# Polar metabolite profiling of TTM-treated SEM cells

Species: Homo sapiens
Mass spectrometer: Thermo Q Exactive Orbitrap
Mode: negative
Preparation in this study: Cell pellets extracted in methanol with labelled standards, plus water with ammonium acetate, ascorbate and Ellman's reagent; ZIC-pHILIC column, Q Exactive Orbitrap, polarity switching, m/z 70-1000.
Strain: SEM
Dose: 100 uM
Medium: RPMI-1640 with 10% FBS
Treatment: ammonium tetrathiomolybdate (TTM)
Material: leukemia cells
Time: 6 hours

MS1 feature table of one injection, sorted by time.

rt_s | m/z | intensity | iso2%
363 | 201.088 | 2.0e6 | -
364 | 394.756 | 1.7e6 | -
364 | 88.107 | 7.5e5 | -
366 | 395.014 | 1.7e6 | -
366 | 395.173 | 1.7e6 | -
366 | 152.992 | 9.1e5 | -
367 | 394.922 | 3.2e6 | -
367 | 416.946 | 2.4e6 | -
367 | 177.979 | 8.2e5 | -
367 | 124.986 | 7.5e5 | -
367 | 98.993 | 6.1e5 | -
368 | 306.970 | 1.8e6 | -
368 | 257.963 | 1.2e6 | -
368 | 305.969 | 1.1e6 | -
368 | 156.001 | 6.8e5 | -
369 | 395.007 | 3.4e6 | -
370 | 394.914 | 2.2e6 | -
370 | 212.983 | 9.9e5 | -
370 | 319.003 | 7.3e5 | -
370 | 352.980 | 6.4e5 | -
371 | 140.981 | 3.1e6 | -
371 | 108.003 | 7.1e5 | -
373 | 814.920 | 1.2e6 | -
373 | 156.995 | 7.0e5 | -
375 | 139.051 | 1.5e6 | -
376 | 143.107 | 1.3e6 | -
376 | 306.961 | 1.1e6 | -
376 | 164.988 | 6.0e5 | -
377 | 154.996 | 9.9e5 | -
377 | 189.991 | 8.9e5 | -
378 | 157.061 | 2.0e6 | -
378 | 257.999 | 9.3e5 | -
378 | 258.975 | 8.0e5 | -
378 | 167.988 | 4.9e5 | -
379 | 494.888 | 1.0e6 | -
379 | 234.984 | 5.1e5 | -
379 | 76.748 | 4.7e5 | -
382 | 151.980 | 2.3e6 | -
382 | 153.992 | 8.5e5 | -
382 | 156.995 | 7.8e5 | -
382 | 171.102 | 7.1e5 | -
382 | 229.015 | 5.5e5 | -
384 | 121.029 | 2.8e6 | -
384 | 111.008 | 2.5e6 | -
384 | 380.986 | 5.7e5 | -
384 | 270.042 | 4.7e5 | -
385 | 395.940 | 1.4e6 | -
385 | 834.901 | 5.0e5 | -
385 | 185.986 | 3.4e5 | -
385 | 169.007 | 2.9e5 | -
386 | 689.026 | 1.5e6 | -
386 | 397.025 | 8.4e5 | -
386 | 378.970 | 5.6e5 | -
388 | 760.966 | 2.3e6 | -
388 | 568.981 | 1.8e6 | -
388 | 395.178 | 1.0e6 | -
388 | 306.054 | 8.5e5 | -
389 | 659.014 | 1.8e6 | -
389 | 586.991 | 4.5e5 | -
390 | 731.035 | 5.2e5 | -
390 | 122.007 | 3.9e5 | -
390 | 399.959 | 3.7e5 | -
390 | 315.036 | 3.7e5 | -
391 | 277.008 | 8.5e5 | -
391 | 257.967 | 6.8e5 | -
391 | 761.968 | 6.8e5 | -
392 | 435.058 | 3.7e6 | -
392 | 537.008 | 1.8e6 | 26
392 | 334.046 | 1.6e6 | -
392 | 157.123 | 1.3e6 | -
392 | 369.013 | 1.2e6 | -
392 | 507.079 | 1.1e6 | -
392 | 101.060 | 1.1e6 | -
392 | 403.088 | 7.9e5 | -
392 | 206.067 | 7.1e5 | -
392 | 246.023 | 6.3e5 | -
392 | 270.101 | 5.5e5 | -
392 | 728.992 | 5.3e5 | -
392 | 156.001 | 4.6e5 | -
392 | 405.084 | 4.4e5 | -
392 | 123.014 | 4.2e5 | -
392 | 671.013 | 4.2e5 | -
392 | 425.988 | 3.7e5 | -
393 | 316.039 | 7.2e5 | -
393 | 327.057 | 6.7e5 | -
393 | 257.030 | 6.2e5 | -
393 | 83.014 | 4.4e5 | -
393 | 224.056 | 4.3e5 | -
394 | 101.024 | 2.0e6 | -
394 | 217.020 | 8.8e5 | -
394 | 345.026 | 6.5e5 | -
394 | 255.062 | 5.6e5 | -
394 | 240.051 | 5.3e5 | -
394 | 127.040 | 4.5e5 | -
394 | 274.056 | 4.2e5 | -
394 | 373.058 | 4.1e5 | -
394 | 303.035 | 3.4e5 | -
394 | 184.061 | 3.3e5 | -
396 | 301.056 | 3.4e6 | -
396 | 155.009 | 1.8e6 | -
396 | 465.068 | 1.7e6 | -
396 | 313.056 | 1.6e6 | -
396 | 291.035 | 1.5e6 | -
396 | 290.056 | 1.3e6 | -
396 | 159.029 | 1.3e6 | -
396 | 434.062 | 1.0e6 | -
396 | 421.078 | 9.7e5 | -
396 | 320.067 | 9.3e5 | -
396 | 463.089 | 9.1e5 | -
396 | 73.029 | 5.9e5 | -
396 | 114.019 | 5.1e5 | -
396 | 491.084 | 4.5e5 | -
396 | 415.087 | 3.9e5 | -
396 | 332.070 | 3.8e5 | -
396 | 192.023 | 3.8e5 | -
396 | 226.035 | 3.7e5 | -
396 | 211.072 | 3.7e5 | -
396 | 435.094 | 3.5e5 | -
396 | 257.066 | 3.2e5 | -
396 | 195.029 | 3.2e5 | -
396 | 130.022 | 3.1e5 | -
396 | 109.029 | 3.1e5 | -
396 | 289.028 | 2.8e5 | -
396 | 375.074 | 2.7e5 | -
397 | 147.030 | 3.6e6 | -
397 | 120.999 | 2.4e6 | -
397 | 219.050 | 2.1e6 | -
397 | 205.035 | 1.9e6 | -
397 | 215.056 | 1.8e6 | -
397 | 391.069 | 1.7e6 | -
397 | 165.996 | 1.6e6 | -
397 | 259.045 | 1.3e6 | -
397 | 241.020 | 1.2e6 | -
397 | 228.051 | 1.1e6 | -
397 | 127.003 | 1.1e6 | -
397 | 167.004 | 9.7e5 | -
397 | 203.056 | 7.2e5 | -
397 | 194.038 | 6.9e5 | -
397 | 367.051 | 6.9e5 | -
397 | 364.056 | 6.8e5 | -
397 | 451.090 | 6.6e5 | -
397 | 232.046 | 6.2e5 | -
397 | 173.002 | 6.2e5 | -
397 | 197.030 | 5.8e5 | -
397 | 277.073 | 5.6e5 | -
397 | 286.056 | 5.5e5 | -
397 | 173.001 | 5.3e5 | -
397 | 493.100 | 4.7e5 | -
397 | 202.072 | 4.6e5 | -
397 | 220.082 | 4.5e5 | -
397 | 330.083 | 3.8e5 | -
397 | 91.249 | 3.0e5 | -
398 | 247.062 | 2.0e6 | -
398 | 109.040 | 1.9e6 | -
398 | 171.030 | 1.6e6 | -
398 | 261.042 | 1.5e6 | -
398 | 395.062 | 1.4e6 | -
398 | 245.030 | 1.2e6 | -
398 | 273.061 | 1.2e6 | -
398 | 91.029 | 1.2e6 | -
398 | 433.079 | 8.9e5 | -
398 | 381.084 | 8.1e5 | -
398 | 137.024 | 6.9e5 | -
398 | 214.035 | 6.9e5 | -
398 | 116.035 | 6.8e5 | -
398 | 315.072 | 6.4e5 | -
398 | 782.947 | 6.2e5 | -
398 | 439.035 | 6.2e5 | -
398 | 246.066 | 6.1e5 | -
398 | 292.010 | 5.5e5 | -
398 | 350.078 | 5.3e5 | -
398 | 136.040 | 5.2e5 | -
398 | 390.073 | 5.1e5 | -
398 | 145.051 | 4.3e5 | -
398 | 464.072 | 4.1e5 | -
398 | 166.051 | 4.0e5 | -
398 | 334.057 | 4.0e5 | -
398 | 244.046 | 3.8e5 | -
398 | 187.061 | 3.6e5 | -
398 | 537.089 | 3.3e5 | -
398 | 401.072 | 3.2e5 | -
398 | 253.035 | 3.0e5 | -
398 | 315.035 | 2.8e5 | -
398 | 290.068 | 2.6e5 | -
398 | 451.072 | 2.4e5 | -
399 | 230.010 | 3.1e6 | 14
399 | 108.045 | 2.0e6 | -
399 | 303.071 | 1.4e6 | -
399 | 217.052 | 1.4e6 | -
399 | 379.069 | 1.3e6 | -
399 | 87.045 | 8.8e5 | -
399 | 115.040 | 8.5e5 | -
399 | 479.084 | 7.8e5 | -
399 | 243.050 | 6.5e5 | -
399 | 141.030 | 5.9e5 | -
399 | 333.046 | 5.7e5 | -
399 | 245.066 | 5.4e5 | -
399 | 219.014 | 5.1e5 | -
399 | 175.061 | 4.9e5 | -
399 | 389.053 | 4.7e5 | -
